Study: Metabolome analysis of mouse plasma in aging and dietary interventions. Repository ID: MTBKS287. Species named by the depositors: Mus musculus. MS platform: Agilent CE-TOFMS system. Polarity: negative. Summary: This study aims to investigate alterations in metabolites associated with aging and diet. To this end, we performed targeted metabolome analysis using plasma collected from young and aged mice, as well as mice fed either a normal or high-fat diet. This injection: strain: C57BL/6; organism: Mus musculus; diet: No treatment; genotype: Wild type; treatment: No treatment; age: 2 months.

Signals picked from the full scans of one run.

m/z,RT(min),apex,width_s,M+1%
120.363,3.43,4.8e3,7,-
61.326,3.43,2.2e3,4,-
65.999,3.43,1.6e3,27,-
120.172,3.44,7.5e3,19,-
61.719,3.44,1.5e3,5,-
60.166,3.45,7.2e3,14,-
119.930,3.45,6.9e3,6,-
120.977,3.48,2.4e3,7,-
121.354,3.49,1.9e3,5,-
58.615,3.50,3.5e3,5,-
124.039,3.51,3.1e3,6,-
60.184,3.53,6.6e3,5,-
61.363,3.53,2.1e3,7,-
92.268,3.54,4.1e3,16,-
92.453,3.54,2.6e3,9,-
58.696,3.55,4.3e3,4,-
61.774,3.55,1.4e3,5,-
194.988,3.57,2.2e3,7,-
77.022,3.57,1.7e3,6,-
121.880,3.57,1.5e3,11,-
58.713,3.58,4.1e3,9,-
62.027,3.58,2.6e3,13,-
61.509,3.58,1.9e3,8,-
58.793,3.59,4.1e3,8,-
61.901,3.59,1.4e3,7,-
121.958,3.59,1.3e3,7,-
118.615,3.60,1.8e3,8,-
294.981,3.60,1.8e3,89,-
121.739,3.60,1.5e3,6,-
60.881,3.61,2.6e3,12,-
134.047,3.61,2.5e3,9,-
62.061,3.61,1.6e3,13,-
61.828,3.61,1.6e3,6,-
118.299,3.62,2.2e3,9,-
121.316,3.62,2.1e3,6,-
92.559,3.63,1.9e3,7,-
283.262,3.63,1.4e3,88,-
121.861,3.63,1.4e3,5,-
58.941,3.64,4.7e3,9,-
60.600,3.64,3.7e3,7,-
194.983,3.64,2.4e3,11,-
77.023,3.65,2.2e3,4,-
120.612,3.67,3.7e3,5,-
60.754,3.67,3.1e3,7,-
61.436,3.67,1.9e3,6,-
120.184,3.68,7.2e3,3,-
61.213,3.68,2.2e3,5,-
61.723,3.69,1.6e3,5,-
120.446,3.70,4.5e3,7,-
61.947,3.70,1.3e3,7,-
92.162,3.71,5.9e3,5,-
58.882,3.71,4.0e3,7,-
120.587,3.71,3.7e3,7,-
121.303,3.71,2.1e3,4,-
118.932,3.71,1.7e3,4,-
120.958,3.72,2.4e3,10,-
119.961,3.73,6.7e3,5,-
58.909,3.73,4.1e3,6,-
118.970,3.73,1.7e3,4,-
61.755,3.73,1.4e3,7,-
65.997,3.73,1.4e3,8,-
121.483,3.74,1.7e3,5,-
118.412,3.77,1.9e3,4,-
682.020,3.77,1.6e3,5,-
94.996,3.77,1.3e3,5,-
120.708,3.78,3.0e3,5,-
118.742,3.78,1.7e3,8,-
60.166,3.79,6.9e3,15,-
61.244,3.79,2.1e3,7,-
121.739,3.79,1.5e3,4,-
92.397,3.80,2.6e3,9,-
92.313,3.82,3.4e3,5,-
59.891,3.83,8.3e3,6,-
58.735,3.83,4.2e3,6,-
121.181,3.83,2.4e3,9,-
682.026,3.83,1.5e3,20,-
61.892,3.83,1.3e3,7,-
58.833,3.84,4.3e3,8,-
124.039,3.84,3.3e3,14,-
194.988,3.84,2.1e3,15,-
118.299,3.84,2.0e3,5,-
61.522,3.84,1.7e3,9,-
62.158,3.84,1.3e3,5,-
61.126,3.87,2.6e3,5,-
89.024,3.87,1.5e3,26,-
118.210,3.88,2.1e3,7,-
123.993,3.89,2.1e3,47,-
61.911,3.89,1.3e3,10,-
61.299,3.90,2.0e3,7,-
62.071,3.90,1.4e3,5,-
92.391,3.91,2.7e3,5,-
61.436,3.91,1.9e3,4,-
92.458,3.92,2.5e3,5,-
118.831,3.92,1.6e3,5,-
58.660,3.93,3.9e3,6,-
134.043,3.93,3.2e3,150,-
91.035,3.93,2.4e3,15,-
121.881,3.94,1.3e3,11,-
118.932,3.96,1.7e3,7,-
58.568,3.97,3.4e3,7,-
118.071,3.97,2.0e3,6,-
58.677,3.98,3.9e3,6,-
92.766,3.98,1.3e3,5,-
134.047,3.99,2.5e3,6,-
58.941,4.00,4.5e3,6,-
92.492,4.00,2.1e3,7,-
121.175,4.01,2.6e3,9,-
118.704,4.01,1.7e3,5,-
106.021,4.02,1.8e3,6,-
61.696,4.02,1.6e3,5,-
121.804,4.02,1.5e3,4,-
58.971,4.03,4.6e3,15,-
60.545,4.03,4.0e3,5,-
60.890,4.03,2.7e3,5,-
118.679,4.03,1.8e3,11,-
92.162,4.04,5.6e3,6,-
92.196,4.04,4.9e3,7,-
118.742,4.04,1.8e3,8,-
194.983,4.06,2.1e3,7,-
72.993,4.06,1.3e3,10,-
60.247,4.07,5.8e3,7,-
121.239,4.07,2.1e3,5,-
92.604,4.07,1.6e3,4,-
120.395,4.08,4.5e3,6,-
61.093,4.08,3.4e3,3,-
123.989,4.08,2.0e3,5,-
121.406,4.08,1.9e3,6,-
77.023,4.08,1.7e3,38,-
119.987,4.10,6.2e3,5,-
94.996,4.10,1.5e3,6,-
194.988,4.11,2.2e3,18,-
61.719,4.11,1.4e3,5,-
61.162,4.12,2.3e3,9,-
120.996,4.13,2.4e3,6,-
60.166,4.14,7.1e3,16,-
120.957,4.14,2.5e3,9,-
61.089,4.17,3.1e3,4,-
120.926,4.17,2.5e3,6,-
682.026,4.17,1.8e3,33,-
118.983,4.17,1.6e3,5,-
89.024,4.17,1.6e3,3,-
92.335,4.18,3.1e3,5,-
121.521,4.19,1.7e3,5,-
92.654,4.19,1.4e3,8,-
58.941,4.20,4.5e3,5,-
118.185,4.20,2.0e3,5,-
121.406,4.20,1.9e3,5,-
92.537,4.20,1.8e3,6,-
60.233,4.21,6.1e3,5,-
118.958,4.21,1.7e3,9,-
121.739,4.21,1.5e3,6,-
120.172,4.22,7.3e3,3,-
60.184,4.22,6.7e3,13,-
58.900,4.22,4.1e3,5,-
62.031,4.24,2.4e3,5,-
61.208,4.24,2.3e3,8,-
94.991,4.24,1.4e3,8,-
73.030,4.24,1.4e3,69,-
60.202,4.27,6.4e3,6,-
61.185,4.27,2.5e3,5,-
118.343,4.28,2.0e3,4,-
118.716,4.29,1.6e3,9,-
122.036,4.30,2.7e3,8,-
106.024,4.30,2.1e3,56,-
58.540,4.31,2.6e3,5,-
118.932,4.31,1.8e3,4,-
121.714,4.31,1.5e3,7,-
118.501,4.32,1.8e3,7,-
92.335,4.33,3.0e3,6,-
120.977,4.33,2.4e3,7,-
124.035,4.34,2.9e3,13,-
180.087,4.36,1.5e3,482,-
122.045,4.37,2.9e3,7,-
60.206,4.38,6.2e3,5,-
121.868,4.38,1.4e3,4,-
58.874,4.39,4.0e3,8,-
120.172,4.40,7.2e3,11,-
60.319,4.41,5.4e3,5,-
62.066,4.41,1.5e3,5,-
92.161,4.42,5.8e3,9,-
58.598,4.43,3.5e3,5,-
60.844,4.43,2.9e3,5,-
121.842,4.43,1.5e3,12,-
119.809,4.45,8.3e3,5,-
121.598,4.46,1.7e3,5,-
58.744,4.47,4.1e3,8,-
194.984,4.47,2.2e3,21,-
118.292,4.48,1.9e3,5,-
60.645,4.50,3.3e3,8,-
61.686,4.51,1.5e3,4,-
89.024,4.51,1.4e3,13,-
92.291,4.52,3.9e3,5,-
682.028,4.52,1.7e3,27,-
60.184,4.53,6.8e3,13,-
61.281,4.55,2.1e3,8,-
122.031,4.56,2.7e3,8,-
61.263,4.56,2.2e3,5,-
61.235,4.57,2.4e3,5,-
66.001,4.58,1.4e3,11,-
58.806,4.59,4.3e3,7,-
